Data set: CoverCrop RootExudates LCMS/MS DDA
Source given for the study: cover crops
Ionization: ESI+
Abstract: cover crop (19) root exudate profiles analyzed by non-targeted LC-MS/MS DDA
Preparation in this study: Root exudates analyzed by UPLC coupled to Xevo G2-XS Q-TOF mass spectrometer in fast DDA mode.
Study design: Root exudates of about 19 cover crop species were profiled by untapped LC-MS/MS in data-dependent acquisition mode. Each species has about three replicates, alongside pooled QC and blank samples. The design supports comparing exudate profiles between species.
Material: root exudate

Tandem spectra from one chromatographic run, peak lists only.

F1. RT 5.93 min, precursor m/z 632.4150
[114.091,975]
[210.155,818]
[224.062,722]
[242.164,646]
[431.241,633]
[438.177,722]
[454.194,709]
[567.433,658]
[573.247,671]
[587.255,722]
[588.235,950]
[616.259,1000]

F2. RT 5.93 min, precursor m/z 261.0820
[77.039,198]
[79.054,366]
[91.053,420]
[105.069,1000]
[107.086,558]
[109.025,131]
[109.063,139]
[117.072,181]
[119.086,168]
[129.069,171]
[130.083,126]
[133.067,120]
[135.079,217]
[145.104,172]
[146.073,153]
[146.082,136]
[151.073,320]
[151.079,123]
[161.066,126]
[163.074,146]
[169.103,161]
[175.077,122]

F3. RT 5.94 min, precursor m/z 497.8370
[114.093,1000]
[179.073,72]
[191.140,64]
[196.171,83]
[209.167,74]
[210.151,201]
[212.170,81]
[213.203,83]
[228.154,91]
[228.163,280]
[250.179,70]
[250.195,107]
[268.215,118]
[296.242,78]
[323.086,84]
[341.244,225]
[352.777,80]
[352.787,163]
[353.292,81]
[377.085,643]
[379.304,62]
[454.348,73]

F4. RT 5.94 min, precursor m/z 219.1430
[91.053,137]
[105.070,172]
[107.085,213]
[119.086,264]
[121.101,258]
[121.108,117]
[133.072,76]
[133.095,129]
[133.103,234]
[134.102,91]
[143.086,104]
[145.104,193]
[147.123,109]
[155.087,83]
[159.118,133]
[161.090,90]
[161.100,123]
[161.135,233]
[170.120,95]
[187.108,73]
[203.143,1000]
[204.144,105]

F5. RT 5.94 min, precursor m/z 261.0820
[77.045,103]
[79.053,109]
[79.057,104]
[81.071,118]
[91.055,422]
[105.071,1000]
[107.087,224]
[109.029,118]
[109.068,88]
[117.073,276]
[119.085,89]
[133.064,287]
[144.095,122]
[145.099,124]
[145.107,127]
[146.073,84]
[151.076,328]
[159.084,136]
[164.084,76]
[169.103,132]
[187.111,79]
[197.095,73]

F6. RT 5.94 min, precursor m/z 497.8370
[100.116,84]
[114.092,1000]
[196.169,126]
[209.165,71]
[210.145,140]
[210.158,153]
[212.175,94]
[227.179,106]
[228.160,261]
[245.183,81]
[268.213,192]
[268.714,77]
[296.243,81]
[322.253,87]
[341.244,246]
[352.789,329]
[353.285,90]
[359.778,72]
[361.303,94]
[377.082,344]
[377.094,175]
[491.406,130]

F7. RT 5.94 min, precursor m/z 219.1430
[91.058,134]
[103.064,139]
[105.072,561]
[109.070,150]
[115.051,123]
[119.085,345]
[121.100,345]
[131.084,136]
[133.100,643]
[141.009,169]
[144.096,140]
[159.122,124]
[161.133,317]
[162.106,164]
[173.026,120]
[173.099,146]
[175.089,146]
[175.154,123]
[185.135,129]
[187.111,145]
[203.142,1000]
[204.143,169]

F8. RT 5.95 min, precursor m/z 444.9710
[100.109,104]
[111.045,166]
[114.091,1000]
[196.165,241]
[197.176,101]
[209.165,135]
[210.142,101]
[210.156,358]
[213.195,129]
[220.187,113]
[247.120,100]
[262.206,99]
[268.213,137]
[276.728,166]
[282.169,172]
[302.756,107]
[322.251,176]
[325.268,156]
[326.280,192]
[340.266,112]
[341.264,104]
[439.362,101]

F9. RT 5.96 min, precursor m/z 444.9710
[100.113,183]
[114.092,1000]
[131.082,94]
[149.099,140]
[153.098,92]
[155.126,151]
[155.141,93]
[196.168,122]
[209.166,99]
[210.148,199]
[213.198,85]
[220.185,123]
[226.190,108]
[227.176,86]
[249.112,90]
[264.166,100]
[282.222,92]
[294.241,85]
[322.248,223]
[323.239,98]
[341.240,106]
[439.369,111]

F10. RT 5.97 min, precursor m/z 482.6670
[100.114,148]
[114.093,1000]
[155.133,225]
[175.150,95]
[196.175,226]
[209.169,167]
[210.146,151]
[210.157,104]
[228.155,201]
[258.111,106]
[268.217,119]
[268.723,138]
[276.730,193]
[320.166,106]
[341.242,169]
[351.143,131]
[368.789,94]
[389.803,112]
[407.253,102]
[439.366,107]
[446.854,102]
[461.754,98]

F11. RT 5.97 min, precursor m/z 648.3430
[149.094,288]
[283.729,453]
[393.206,316]
[406.149,309]
[413.119,425]
[421.118,288]
[430.233,396]
[434.220,338]
[458.766,338]
[480.489,324]
[481.185,338]
[482.380,302]
[487.892,288]
[522.929,324]
[543.800,403]
[550.277,619]
[564.562,309]
[589.437,324]
[596.279,532]
[617.283,403]
[630.323,1000]
[631.367,403]

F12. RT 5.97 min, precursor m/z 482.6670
[96.083,287]
[100.112,246]
[114.091,1000]
[114.100,346]
[133.091,212]
[166.119,245]
[196.169,339]
[209.167,212]
[210.147,386]
[211.164,287]
[213.197,329]
[220.180,174]
[228.161,265]
[266.211,236]
[268.212,288]
[268.225,209]
[268.718,317]
[329.104,182]
[335.933,248]
[439.356,195]
[448.239,211]
[468.131,199]

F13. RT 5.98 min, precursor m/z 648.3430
[206.119,387]
[228.170,588]
[241.120,471]
[250.186,479]
[271.126,395]
[301.111,404]
[308.244,361]
[365.213,1000]
[378.187,681]
[381.800,555]
[399.139,378]
[474.689,378]
[501.264,555]
[556.748,378]
[556.873,387]
[627.842,555]
[631.272,404]
[631.727,387]
[639.383,555]
[639.460,487]
[639.812,437]
[640.927,588]

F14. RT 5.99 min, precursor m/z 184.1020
[56.049,102]
[83.084,89]
[84.043,484]
[84.048,1000]
[102.927,100]
[102.954,78]
[116.068,74]
[127.055,134]
[128.054,91]
[128.063,322]
[128.071,74]
[129.073,101]
[129.078,219]
[141.071,303]
[142.078,160]
[152.062,154]
[155.083,180]
[156.084,185]
[157.065,95]
[168.083,275]
[169.099,93]
[170.115,91]

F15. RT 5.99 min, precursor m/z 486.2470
[114.092,622]
[220.190,693]
[240.071,611]
[322.215,1000]
[344.112,766]
[345.710,636]

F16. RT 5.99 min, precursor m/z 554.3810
[114.091,1000]
[196.171,230]
[210.149,266]
[227.183,415]
[228.161,691]
[229.178,233]
[245.185,214]
[268.208,388]
[268.219,592]
[323.247,179]
[324.756,664]
[325.260,241]
[340.262,260]
[341.244,772]
[359.279,217]
[409.330,253]
[415.826,207]
[454.333,228]
[481.864,468]
[482.371,575]
[545.399,218]
[545.908,189]

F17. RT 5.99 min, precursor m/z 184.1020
[84.047,1000]
[105.068,115]
[115.055,197]
[127.056,317]
[128.067,173]
[129.071,383]
[141.064,121]
[141.073,266]
[142.072,173]
[142.080,149]
[155.084,272]
[156.086,131]
[166.068,133]
[167.077,117]
[168.077,221]
[168.087,154]
[169.069,114]
[169.078,153]
[169.096,197]
[170.080,435]
[170.111,154]
[182.107,325]

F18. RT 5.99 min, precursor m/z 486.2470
[114.089,671]
[114.095,446]
[181.114,416]
[220.148,439]
[293.130,428]
[322.201,1000]
[380.242,400]
[469.288,522]

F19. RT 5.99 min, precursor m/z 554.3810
[114.087,444]
[114.093,917]
[196.170,223]
[210.150,283]
[228.160,991]
[268.212,201]
[268.222,500]
[279.210,187]
[322.254,251]
[324.756,386]
[341.242,717]
[409.327,401]
[409.831,290]
[416.318,257]
[425.323,317]
[454.329,243]
[472.857,291]
[473.363,260]
[481.867,1000]
[482.373,308]
[488.858,221]
[545.395,324]

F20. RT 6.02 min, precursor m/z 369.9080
[96.079,52]
[96.084,70]
[100.114,128]
[114.092,1000]
[115.097,78]
[143.082,51]
[145.100,187]
[148.121,66]
[155.130,110]
[188.109,54]
[189.096,88]
[196.171,132]
[206.117,52]
[209.165,93]
[209.176,48]
[213.194,83]
[220.184,71]
[230.224,48]
[268.212,48]
[279.213,48]
[322.253,56]
[326.285,49]

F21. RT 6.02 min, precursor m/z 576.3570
[196.170,321]
[228.155,353]
[228.169,321]
[239.146,537]
[244.129,296]
[245.170,420]
[333.274,375]
[341.263,691]
[374.916,407]
[383.238,309]
[409.271,370]
[412.235,432]
[425.325,500]
[442.825,333]
[460.200,315]
[467.382,482]
[499.261,735]
[512.370,1000]
[512.814,401]
[512.862,580]
[517.202,327]
[530.800,364]

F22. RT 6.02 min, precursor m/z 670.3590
[146.090,479]
[149.109,469]
[157.080,802]
[175.115,646]
[207.134,1000]
[226.120,979]
[296.268,667]
[349.131,521]
[364.225,698]
[385.240,500]
[387.128,448]
[436.309,573]
[491.575,542]
[521.708,511]
[535.881,479]
[536.263,489]
[580.378,500]
[598.944,604]
[599.438,448]
[652.336,739]
[653.324,688]
[662.467,677]

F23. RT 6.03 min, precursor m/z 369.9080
[100.112,69]
[114.092,1000]
[117.071,41]
[129.074,43]
[145.076,39]
[145.097,61]
[145.106,46]
[155.128,118]
[166.124,86]
[189.090,64]
[196.172,186]
[197.143,42]
[202.088,41]
[206.121,53]
[210.152,62]
[213.196,94]
[220.185,65]
[230.226,44]
[256.732,40]
[309.259,45]
[322.248,43]
[354.798,43]

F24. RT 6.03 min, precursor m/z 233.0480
[91.061,305]
[105.071,724]
[107.091,192]
[117.068,301]
[119.087,255]
[121.100,175]
[124.044,258]
[132.080,239]
[133.066,296]
[133.106,566]
[147.083,211]
[155.085,216]
[160.104,196]
[174.093,1000]
[174.103,392]
[177.064,400]
[188.151,192]
[190.163,254]
[204.081,508]
[216.136,185]
[218.094,485]
[219.100,200]

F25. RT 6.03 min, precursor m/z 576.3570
[112.120,653]
[114.090,835]
[122.000,934]
[143.111,364]
[161.057,388]
[210.152,570]
[217.120,578]
[228.175,1000]
[340.260,364]
[345.724,455]
[398.158,645]
[405.300,455]
[405.827,430]
[425.137,612]
[443.677,487]
[452.219,554]
[469.838,405]
[473.323,529]
[512.855,413]
[530.655,760]
[553.983,950]
[567.407,603]

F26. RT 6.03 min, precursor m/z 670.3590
[214.184,306]
[246.087,598]
[252.136,353]
[293.071,394]
[347.257,340]
[397.135,326]
[399.114,796]
[429.239,306]
[445.188,428]
[522.241,428]
[528.599,381]
[544.252,394]
[549.415,319]
[557.895,313]
[562.911,435]
[577.915,544]
[605.927,326]
[616.969,326]
[637.901,503]
[642.318,578]
[653.393,333]
[662.466,1000]

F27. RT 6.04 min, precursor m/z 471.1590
[195.063,299]
[213.074,205]
[281.100,1000]
[282.102,97]
[299.111,617]
[300.117,48]
[367.137,384]
[368.133,28]
[368.152,31]
[385.148,427]
[386.148,49]

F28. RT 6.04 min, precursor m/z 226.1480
[55.055,207]
[69.072,496]
[77.039,218]
[79.057,1000]
[81.070,400]
[83.089,627]
[91.054,542]
[93.069,692]
[93.074,216]
[95.086,557]
[97.068,370]
[97.103,337]
[107.087,686]
[109.101,193]
[110.098,290]
[111.080,226]
[121.100,455]
[131.085,271]
[138.129,252]
[210.127,594]
[211.124,200]
[211.135,635]

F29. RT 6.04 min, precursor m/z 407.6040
[100.113,109]
[114.092,1000]
[114.100,135]
[137.101,59]
[144.104,62]
[166.122,62]
[196.164,133]
[196.172,168]
[209.174,57]
[212.173,78]
[213.196,73]
[220.181,62]
[227.175,65]
[228.162,139]
[229.075,99]
[236.129,78]
[242.177,149]
[244.149,64]
[268.216,192]
[281.159,81]
[306.198,65]
[326.279,69]

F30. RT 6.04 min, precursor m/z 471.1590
[195.064,332]
[213.074,298]
[281.100,1000]
[282.105,68]
[299.110,614]
[300.121,72]
[367.137,486]
[368.141,52]
[385.150,477]
[386.152,72]

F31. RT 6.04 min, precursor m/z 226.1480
[69.073,324]
[77.042,240]
[79.052,464]
[79.057,264]
[81.071,717]
[83.089,691]
[91.056,604]
[93.070,1000]
[95.085,942]
[95.091,315]
[97.065,384]
[97.101,428]
[107.082,262]
[107.087,769]
[111.080,191]
[121.100,707]
[121.106,314]
[124.112,193]
[131.083,275]
[138.130,211]
[210.130,337]
[211.133,559]

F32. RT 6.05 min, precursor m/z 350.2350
[79.061,151]
[93.069,229]
[132.089,222]
[133.069,315]
[133.103,142]
[164.087,139]
[168.137,408]
[173.068,120]
[186.146,1000]
[186.162,229]
[205.088,176]
[211.128,148]
[221.046,148]
[226.129,113]
[250.151,153]
[257.156,124]
[258.108,132]
[264.125,279]
[282.133,127]
[293.135,156]
[293.171,179]
[333.169,138]

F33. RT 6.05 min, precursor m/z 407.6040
[100.112,75]
[114.091,1000]
[149.099,108]
[155.136,163]
[196.169,94]
[209.170,60]
[213.194,234]
[220.187,122]
[225.120,68]
[226.145,75]
[226.189,80]
[227.179,130]
[228.159,128]
[239.097,66]
[243.178,98]
[266.212,60]
[276.724,90]
[279.218,70]
[322.250,84]
[326.281,182]
[345.216,71]
[351.177,78]

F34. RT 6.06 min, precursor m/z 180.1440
[67.055,438]
[77.040,627]
[79.053,1000]
[79.064,201]
[81.070,621]
[81.078,296]
[91.054,765]
[93.068,487]
[93.075,209]
[95.088,797]
[96.082,533]
[98.966,524]
[107.083,212]
[107.089,186]
[108.080,224]
[109.091,239]
[110.095,570]
[122.096,371]
[122.103,190]
[124.115,301]
[151.038,258]
[152.063,881]

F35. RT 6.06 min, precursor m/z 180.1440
[77.041,409]
[79.053,448]
[79.057,817]
[80.054,379]
[91.051,281]
[91.057,289]
[93.070,1000]
[95.087,661]
[96.081,694]
[105.071,632]
[106.072,330]
[107.085,397]
[108.079,302]
[108.085,611]
[109.089,322]
[110.103,504]
[122.096,487]
[124.114,335]
[136.111,393]
[140.048,442]
[152.064,645]
[153.064,372]

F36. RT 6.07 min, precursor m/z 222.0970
[165.072,73]
[166.079,31]
[180.085,46]
[206.094,162]
[207.104,1000]
[208.106,71]
[220.112,52]

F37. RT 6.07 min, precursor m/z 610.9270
[114.092,1000]
[228.162,591]
[268.219,187]
[341.248,851]
[358.271,210]
[397.294,505]
[416.318,199]
[425.329,508]
[453.840,342]
[454.334,470]
[472.864,471]
[481.861,679]
[529.400,261]
[538.411,947]
[538.909,970]
[539.406,425]
[545.397,298]
[593.436,245]
[601.934,817]
[602.419,263]
[602.441,456]
[602.939,317]

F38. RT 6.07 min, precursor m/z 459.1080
[114.090,66]
[131.088,26]
[162.099,27]
[173.029,492]
[174.030,25]
[175.043,68]
[205.051,201]
[205.064,55]
[206.057,29]
[249.044,1000]
[250.039,32]
[250.053,58]
[253.172,22]
[296.153,20]
[296.187,77]

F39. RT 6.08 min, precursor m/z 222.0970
[165.068,55]
[165.075,45]
[166.078,37]
[179.086,32]
[192.084,50]
[206.098,230]
[207.105,1000]
[208.102,36]
[208.113,51]
[220.108,30]
[220.121,44]

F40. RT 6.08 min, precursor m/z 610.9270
[114.093,935]
[228.160,1000]
[341.241,693]
[358.270,290]
[381.301,266]
[409.326,298]
[425.327,304]
[454.334,454]
[465.875,318]
[472.870,363]
[473.364,279]
[481.869,590]
[482.367,416]
[538.396,289]
[538.417,672]
[538.910,900]
[539.412,281]
[545.390,338]
[545.901,439]
[601.939,922]
[602.437,641]
[602.942,277]

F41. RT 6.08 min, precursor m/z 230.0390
[77.041,165]
[79.054,273]
[95.092,133]
[102.957,151]
[105.071,1000]
[129.064,130]
[131.061,127]
[133.068,233]
[141.068,165]
[143.086,422]
[145.102,278]
[148.084,148]
[156.097,162]
[159.076,187]
[159.091,218]
[161.058,167]
[171.120,281]
[173.028,272]
[173.110,133]
[180.104,139]
[186.131,279]
[202.078,221]

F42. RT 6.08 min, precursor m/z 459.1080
[89.060,25]
[97.071,26]
[114.093,63]
[149.097,22]
[173.029,282]
[175.044,35]
[205.054,127]
[205.064,82]
[206.056,38]
[220.186,31]
[249.044,1000]
[249.088,21]
[250.050,60]
[276.727,22]
[295.204,25]
[296.156,30]
[296.189,39]
[327.251,23]
[442.195,34]
[442.294,24]

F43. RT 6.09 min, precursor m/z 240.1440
[171.101,45]
[182.094,54]
[183.103,42]
[183.111,57]
[184.112,68]
[196.113,454]
[197.119,37]
[197.126,45]
[198.123,46]
[210.131,482]
[211.135,1000]
[212.140,146]
[224.144,229]
[225.154,279]
[225.166,38]
[238.163,50]

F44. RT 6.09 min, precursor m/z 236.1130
[154.092,24]
[206.097,62]
[220.112,129]
[221.121,1000]
[222.113,26]
[222.128,70]

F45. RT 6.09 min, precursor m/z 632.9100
[469.275,1000]
[569.923,953]

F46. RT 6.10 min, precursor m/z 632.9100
[632.417,16]
[632.927,1000]
[633.263,7]
[633.310,32]
[633.364,13]

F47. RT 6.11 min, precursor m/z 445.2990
[114.090,1000]
[115.098,69]
[149.101,120]
[155.131,102]
[196.170,239]
[209.163,200]
[210.150,143]
[211.184,60]
[212.173,105]
[213.195,93]
[220.185,130]
[228.162,169]
[264.160,79]
[268.214,207]
[268.711,79]
[276.730,114]
[282.166,65]
[282.179,127]
[309.255,91]
[322.264,71]
[324.756,146]
[326.283,74]

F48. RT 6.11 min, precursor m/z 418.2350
[100.113,45]
[114.092,41]
[121.101,57]
[131.086,69]
[149.096,99]
[150.098,22]
[154.087,47]
[166.122,140]
[167.128,24]
[176.109,29]
[194.122,47]
[195.101,65]
[196.172,32]
[236.128,45]
[236.141,42]
[236.165,171]
[237.126,34]
[254.140,891]
[254.175,1000]
[255.143,31]
[255.154,23]
[255.180,101]

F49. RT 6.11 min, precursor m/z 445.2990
[100.115,92]
[114.091,1000]
[115.096,66]
[148.119,68]
[155.128,97]
[196.170,80]
[207.065,66]
[210.153,210]
[213.200,101]
[220.190,75]
[227.173,67]
[228.161,185]
[268.213,174]
[276.725,91]
[282.169,73]
[282.216,68]
[292.234,80]
[309.254,126]
[325.259,67]
[326.291,77]
[340.267,77]
[439.365,80]

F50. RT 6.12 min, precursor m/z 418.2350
[93.072,38]
[100.110,35]
[111.045,35]
[114.090,40]
[121.104,29]
[131.085,72]
[149.098,161]
[154.087,41]
[166.121,126]
[166.133,31]
[176.117,28]
[195.103,50]
[236.127,69]
[236.166,225]
[236.175,60]
[237.174,35]
[254.139,888]
[254.176,1000]
[255.137,49]
[255.174,86]
[255.186,54]
[276.042,30]

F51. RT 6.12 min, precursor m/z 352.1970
[82.066,364]
[93.070,34]
[107.049,74]
[124.076,68]
[154.123,93]
[188.106,43]
[190.122,30]
[246.185,1000]
[247.190,129]

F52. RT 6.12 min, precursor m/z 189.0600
[79.051,99]
[91.053,586]
[103.053,141]
[103.061,147]
[105.034,112]
[105.071,1000]
[107.048,115]
[115.054,132]
[117.069,346]
[117.079,150]
[119.085,140]
[127.053,104]
[128.061,727]
[131.049,208]
[131.085,154]
[133.029,104]
[133.102,114]
[143.085,147]
[145.067,137]
[146.076,143]
[161.094,101]
[174.075,118]

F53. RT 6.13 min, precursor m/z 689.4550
[688.961,16]
[689.268,9]
[689.324,18]
[689.362,16]
[689.467,1000]
[689.847,8]

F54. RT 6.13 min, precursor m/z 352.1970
[82.066,340]
[91.057,22]
[93.072,44]
[107.049,97]
[124.075,52]
[124.082,21]
[154.124,104]
[188.111,65]
[190.119,22]
[246.185,1000]
[247.191,117]
[295.166,20]

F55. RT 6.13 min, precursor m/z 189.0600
[77.041,103]
[91.054,867]
[105.070,1000]
[115.051,140]
[115.058,230]
[117.070,416]
[119.048,100]
[119.086,346]
[128.055,130]
[128.064,629]
[131.047,93]
[131.086,170]
[132.054,115]
[133.030,97]
[133.096,106]
[143.088,144]
[145.063,125]
[145.072,92]
[146.064,120]
[147.076,101]
[161.101,114]
[174.106,150]

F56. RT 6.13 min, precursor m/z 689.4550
[616.586,1000]

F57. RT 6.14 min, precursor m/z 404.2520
[126.128,260]
[140.069,21]
[222.149,148]
[240.159,1000]
[241.162,89]

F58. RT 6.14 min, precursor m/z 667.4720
[228.154,124]
[228.164,220]
[341.242,311]
[481.865,161]
[529.410,110]
[538.408,122]
[538.907,340]
[545.404,191]
[585.944,230]
[594.930,154]
[594.950,340]
[595.452,442]
[601.942,218]
[602.435,300]
[602.948,217]
[603.452,159]
[649.981,107]
[658.478,1000]
[658.984,734]
[659.474,201]
[659.501,102]
[659.985,117]

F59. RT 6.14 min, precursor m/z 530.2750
[114.097,659]
[115.095,610]
[304.770,683]
[398.792,1000]
[429.293,716]
[512.248,702]

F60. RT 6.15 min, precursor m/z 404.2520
[126.128,260]
[140.071,32]
[222.148,124]
[240.159,1000]
[241.162,87]

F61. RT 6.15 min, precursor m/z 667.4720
[245.191,150]
[341.250,106]
[454.343,184]
[472.859,113]
[482.368,96]
[510.874,103]
[538.410,326]
[538.910,192]
[538.932,98]
[545.405,151]
[547.432,147]
[594.938,161]
[594.961,169]
[595.455,367]
[595.949,183]
[601.935,239]
[602.441,208]
[602.947,208]
[649.470,100]
[658.483,1000]
[658.983,865]
[659.486,293]

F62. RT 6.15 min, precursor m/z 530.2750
[114.088,542]
[114.095,497]
[143.105,430]
[145.077,435]
[183.108,390]
[207.096,526]
[212.171,585]
[222.147,409]
[241.151,318]
[316.227,448]
[324.781,851]
[348.209,377]
[366.197,366]
[366.228,643]
[373.303,1000]
[382.786,786]
[417.161,882]
[423.198,507]
[428.848,357]
[473.354,500]
[495.289,409]
[513.318,507]

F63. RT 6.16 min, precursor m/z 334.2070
[77.044,61]
[88.039,130]
[91.058,197]
[93.069,418]
[93.074,125]
[95.089,166]
[97.063,60]
[107.089,145]
[110.095,290]
[110.102,292]
[111.081,226]
[121.063,68]
[121.101,429]
[131.086,956]
[138.093,927]
[139.097,91]
[149.098,514]
[152.108,786]
[170.118,1000]
[189.131,75]
[237.109,188]
[277.134,93]
